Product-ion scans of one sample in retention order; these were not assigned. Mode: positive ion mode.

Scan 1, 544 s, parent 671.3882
123.0244   194; 301.0515   109; 309.1548   96; 346.9927   90; 367.1661   137; 385.1803   122; 439.2410   98; 669.3428   109; 669.3777   121; 671.3854   1000

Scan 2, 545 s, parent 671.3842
122.0434   57; 193.1070   62; 237.0967   53; 274.1744   56; 311.1880   50; 397.1500   53; 497.6568   46; 668.6440   49; 669.2958   86; 671.3820   1000

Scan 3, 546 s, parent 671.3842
80.9160   133; 84.9959   78; 229.1008   74; 267.1459   90; 355.0535   100; 359.1736   72; 376.3091   71; 637.3444   72; 669.3397   208; 671.3789   1000

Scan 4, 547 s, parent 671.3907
80.9189   90; 145.0034   81; 159.1038   103; 165.0323   90; 193.0636   86; 239.0596   120; 329.1504   130; 342.7692   98; 669.3989   102; 671.3846   1000

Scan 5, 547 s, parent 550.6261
80.9157   42; 123.0549   31; 197.0591   33; 298.3335   74; 299.3359   68; 305.1052   23; 311.1679   23; 383.1432   23; 393.0410   29; 550.6285   1000

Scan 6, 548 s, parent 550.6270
80.9148   27; 298.3335   152; 308.1034   16; 330.9431   17; 383.2545   17; 423.2695   20; 547.3842   18; 548.3513   25; 548.6142   21; 550.6255   1000

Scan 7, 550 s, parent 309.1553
80.9165   407; 82.9123   500; 85.0723   175; 123.0149   277; 253.0905   178; 268.2827   219; 293.2658   291; 307.1381   182; 307.1734   243; 309.1525   1000

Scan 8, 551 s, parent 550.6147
82.9134   191; 123.0164   194; 197.0560   173; 223.0800   197; 298.3341   1000; 299.3404   316; 323.1499   200; 384.0987   176; 548.2855   218; 548.3881   212

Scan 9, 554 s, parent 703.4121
123.0145   100; 645.3631   135; 671.3853   522; 672.3825   221; 673.3890   133; 700.5917   127; 701.3875   92; 701.4359   152; 701.5849   146; 703.4143   1000

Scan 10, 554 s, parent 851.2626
223.0452   523; 281.0358   640; 341.0062   284; 355.0620   1000; 356.0538   543; 357.0625   325; 371.0896   437; 391.1345   294; 445.1213   294; 848.4070   305

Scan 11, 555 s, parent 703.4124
225.0308   53; 645.3705   77; 646.3652   59; 655.3533   55; 671.3883   595; 672.3910   289; 673.3829   91; 673.4231   60; 701.4350   66; 703.4089   1000

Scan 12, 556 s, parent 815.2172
149.0201   190; 226.9344   173; 281.0397   230; 284.9976   216; 299.0496   233; 344.9616   202; 355.0624   1000; 356.0648   438; 811.6588   170; 813.5920   188

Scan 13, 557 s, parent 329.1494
123.0141   826; 143.0750   594; 179.0484   696; 183.0453   696; 187.0347   594; 195.0902   608; 198.2023   594; 255.1013   667; 327.1279   1000; 327.3426   869

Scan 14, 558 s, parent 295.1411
82.9150   111; 123.0142   262; 158.9439   127; 222.0633   89; 235.1156   161; 237.0918   128; 293.1287   169; 293.1553   173; 293.1961   169; 295.1371   1000

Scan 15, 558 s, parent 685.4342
184.9604   157; 209.0668   130; 212.0445   147; 233.0669   118; 255.0054   135; 314.7884   137; 327.2336   132; 567.1682   118; 648.2565   181; 685.4343   1000

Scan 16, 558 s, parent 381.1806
121.0349   236; 123.0132   263; 137.0312   133; 164.0594   115; 169.0289   192; 195.0493   119; 321.1614   115; 379.1240   127; 379.1716   190; 381.1790   1000

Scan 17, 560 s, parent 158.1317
84.0484   49; 90.9478   90; 91.0277   38; 99.0447   47; 102.0604   145; 104.0695   57; 145.9561   33; 158.1323   1000

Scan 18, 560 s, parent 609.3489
123.0150   144; 207.1103   78; 329.1582   81; 374.9889   76; 443.1925   95; 606.2728   102; 607.3165   204; 607.3760   155; 607.5302   110; 609.3428   1000

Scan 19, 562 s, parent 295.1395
90.9461   221; 123.0136   250; 137.0281   117; 195.0799   159; 235.1189   165; 237.0955   161; 254.2722   105; 293.1259   280; 293.1978   130; 295.1389   1000

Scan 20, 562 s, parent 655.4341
124.0633   135; 255.1010   163; 445.2668   351; 446.2600   168; 460.2920   211; 460.3270   163; 589.5659   160; 653.3129   170; 653.3786   145; 655.4271   1000

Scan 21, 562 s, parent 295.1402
123.0151   137; 179.0488   114; 195.0857   186; 217.1303   121; 221.0972   171; 223.0870   109; 235.1196   150; 237.0965   382; 249.0941   116; 295.1406   1000

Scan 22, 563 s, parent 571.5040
82.9123   165; 181.0580   124; 209.0641   165; 297.1118   124; 303.2137   119; 353.1499   129; 403.1802   119; 512.2397   129; 569.2943   305; 571.5014   1000

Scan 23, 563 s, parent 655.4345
279.1437   31; 307.1479   28; 417.2372   43; 445.2644   272; 446.2669   49; 460.2890   283; 461.2894   57; 462.2881   36; 653.3145   31; 655.4382   1000

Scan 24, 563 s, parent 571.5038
123.0149   179; 124.9939   87; 197.0577   74; 209.0638   66; 221.0930   84; 265.0968   68; 323.1229   68; 569.3055   172; 569.4775   112; 571.5085   1000

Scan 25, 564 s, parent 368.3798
101.0353   114; 123.0171   501; 123.0907   131; 133.0862   123; 209.0595   183; 222.2156   134; 237.0936   155; 366.1466   153; 366.3591   185; 368.3833   1000

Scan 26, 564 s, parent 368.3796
80.9170   159; 82.9139   161; 111.0552   79; 123.0163   166; 137.0315   76; 137.0723   68; 181.0637   76; 195.0806   72; 308.1604   121; 368.3784   1000

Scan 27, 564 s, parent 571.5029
79.9919   195; 123.0527   167; 137.0337   198; 193.0696   203; 193.1751   127; 223.0718   132; 329.1418   149; 568.4785   228; 569.2801   223; 571.5004   1000

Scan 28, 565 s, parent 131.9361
86.0645   150; 103.9267   164; 121.9396   1000; 122.9480   53; 131.9368   992

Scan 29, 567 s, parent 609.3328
109.0757   66; 139.0516   104; 253.0925   75; 291.1929   68; 333.1211   75; 454.1854   76; 607.2847   167; 607.3492   96; 607.5221   173; 609.3361   1000

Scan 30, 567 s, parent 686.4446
90.9447   462; 123.0206   479; 179.0471   539; 205.0286   658; 267.1139   556; 329.1434   650; 381.1796   530; 683.3542   838; 683.5651   556; 686.4422   1000

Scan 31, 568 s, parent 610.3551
197.0634   427; 216.9106   444; 231.0797   385; 261.0545   376; 263.1098   376; 359.1384   444; 367.0378   376; 607.3201   1000; 607.5410   769; 608.4231   436

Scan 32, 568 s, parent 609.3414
263.1140   52; 327.1194   44; 329.1537   58; 381.2194   44; 441.2948   47; 607.2697   65; 607.3025   95; 607.3466   54; 607.3876   47; 609.3359   1000

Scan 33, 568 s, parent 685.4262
122.0756   658; 124.0561   937; 209.0595   1000; 227.0750   709; 265.0883   684; 341.1396   912; 347.1690   734; 361.2803   722; 683.4539   798; 683.5679   709

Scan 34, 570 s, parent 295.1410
90.9447   151; 123.0143   114; 177.0650   120; 226.9391   205; 235.1167   84; 237.1000   85; 293.1236   105; 293.1626   173; 293.1960   113; 295.1395   1000

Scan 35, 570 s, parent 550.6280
104.9636   15; 177.0668   14; 184.8684   13; 221.1369   12; 264.8394   16; 276.1324   12; 298.3344   82; 299.3359   37; 475.0008   15; 550.6270   1000

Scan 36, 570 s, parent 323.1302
95.0562   108; 123.0148   105; 126.9415   105; 131.0449   105; 165.0322   105; 266.9839   118; 283.2680   103; 321.1548   303; 321.1939   238; 323.1343   1000

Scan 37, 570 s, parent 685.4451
121.0408   127; 221.0989   115; 237.0983   196; 315.0731   103; 385.2082   129; 683.3422   154; 683.4532   115; 683.5674   158; 683.6258   117; 685.4387   1000

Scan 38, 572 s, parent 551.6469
126.0719   169; 197.0612   298; 255.0099   186; 263.1099   165; 296.3224   287; 298.3323   1000; 321.1456   176; 424.3676   179; 493.2633   247; 549.2438   222

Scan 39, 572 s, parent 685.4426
123.0166   119; 191.0098   113; 231.0060   117; 317.0893   141; 340.1700   99; 341.1405   105; 439.2363   105; 682.2957   115; 683.2870   131; 685.4401   1000

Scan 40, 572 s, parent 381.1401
97.0753   318; 169.0269   312; 179.0457   358; 184.8684   595; 193.0640   382; 215.1288   324; 293.1898   399; 323.1400   647; 379.1745   1000; 379.1994   873

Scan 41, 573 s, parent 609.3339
90.9467   84; 113.0438   58; 123.0142   86; 159.0925   59; 181.0597   84; 341.1383   59; 606.3838   70; 607.3234   88; 607.4919   71; 609.3378   1000

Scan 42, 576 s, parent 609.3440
123.0955   87; 240.0147   81; 279.1062   83; 283.1009   87; 439.9646   96; 606.4326   83; 606.5715   86; 607.3167   254; 607.4124   101; 609.3372   1000

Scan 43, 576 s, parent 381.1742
191.0488   800; 209.0559   620; 235.1199   510; 319.1507   510; 321.1534   820; 323.1342   800; 379.1371   510; 379.1638   1000; 379.2064   520; 379.2305   890

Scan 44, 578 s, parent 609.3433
191.0552   93; 209.0990   85; 307.1542   89; 323.1446   120; 327.0456   83; 329.1432   89; 442.2137   86; 568.9587   104; 607.3221   167; 609.3386   1000

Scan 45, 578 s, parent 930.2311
184.8723   143; 237.1280   140; 248.1173   140; 255.0986   129; 290.9187   127; 431.0808   171; 484.3460   127; 927.5328   124; 927.7836   179; 930.2340   1000

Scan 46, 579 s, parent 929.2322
224.0460   126; 281.0371   118; 307.1417   146; 355.0602   252; 357.0554   132; 359.0172   124; 372.0961   132; 447.1093   138; 826.4982   128; 929.2383   1000

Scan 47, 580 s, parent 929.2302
266.9850   118; 281.0383   82; 355.0601   197; 371.0923   216; 372.0895   104; 373.0971   107; 445.1096   127; 447.1148   130; 633.2316   77; 929.2382   1000

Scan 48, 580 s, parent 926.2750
147.0410   237; 207.0150   356; 223.0448   418; 266.9846   560; 281.0354   323; 299.0469   504; 355.0591   1000; 357.0587   255; 371.0938   274; 445.1148   385

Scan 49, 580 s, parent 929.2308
267.9875   57; 355.0610   96; 357.0523   100; 371.0909   172; 372.0927   80; 445.1222   78; 447.1109   71; 926.2812   69; 927.2630   57; 929.2311   1000

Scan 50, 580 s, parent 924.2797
221.0647   222; 223.0504   327; 266.9855   378; 281.0360   347; 299.0497   349; 355.0579   1000; 356.0592   477; 359.0194   401; 371.0927   528; 445.1128   528

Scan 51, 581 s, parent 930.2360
181.0650   141; 223.0481   143; 269.1277   135; 342.8499   101; 342.9948   109; 356.0537   105; 502.2224   103; 504.8983   111; 531.3151   120; 930.2292   1000

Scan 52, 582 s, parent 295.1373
90.9449   90; 123.0163   103; 158.9400   234; 221.0935   74; 223.0758   145; 235.1146   290; 237.0932   198; 293.1161   133; 293.1585   140; 295.1386   1000

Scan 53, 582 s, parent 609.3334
99.0159   69; 137.0329   63; 283.1027   87; 284.9739   57; 308.1429   59; 325.1546   62; 507.2222   58; 607.2460   60; 607.3367   106; 609.3365   1000

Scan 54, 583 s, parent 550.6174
80.9162   124; 90.9460   121; 203.0109   168; 255.0972   135; 295.1435   133; 296.3198   142; 298.3322   1000; 299.3369   203; 491.2869   114; 548.6120   165

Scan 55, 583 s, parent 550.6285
132.9660   16; 165.0708   15; 181.0627   14; 296.3130   23; 298.3369   111; 299.3376   31; 547.3916   14; 548.3715   18; 548.6149   14; 550.6255   1000

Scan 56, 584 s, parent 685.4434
80.9181   130; 90.9464   93; 183.0466   90; 209.0623   153; 329.1507   105; 407.2086   93; 463.2168   91; 683.3231   153; 683.5512   124; 685.4386   1000

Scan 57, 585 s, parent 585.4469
80.9155   144; 90.9449   131; 123.0133   262; 132.9595   195; 181.0634   167; 193.0581   162; 209.0657   136; 451.0114   134; 583.2894   195; 585.4447   1000

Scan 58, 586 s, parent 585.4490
80.9151   106; 123.0167   228; 181.0635   129; 187.0129   118; 209.0590   114; 216.9060   108; 582.3256   104; 583.3220   264; 583.3890   99; 585.4546   1000

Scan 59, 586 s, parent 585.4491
181.0608   55; 198.9733   50; 209.0591   71; 283.0924   67; 295.1338   74; 582.4161   54; 583.3084   135; 583.3423   70; 583.4341   67; 585.4480   1000

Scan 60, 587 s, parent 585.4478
137.0326   49; 139.0498   69; 181.0646   68; 209.0599   43; 311.1367   60; 329.1502   52; 529.3854   54; 583.2897   94; 583.3981   47; 585.4464   1000

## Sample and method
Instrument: maXis
Sample: run type: blank
Data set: 20200205 FecalKit LCMS Evaluation
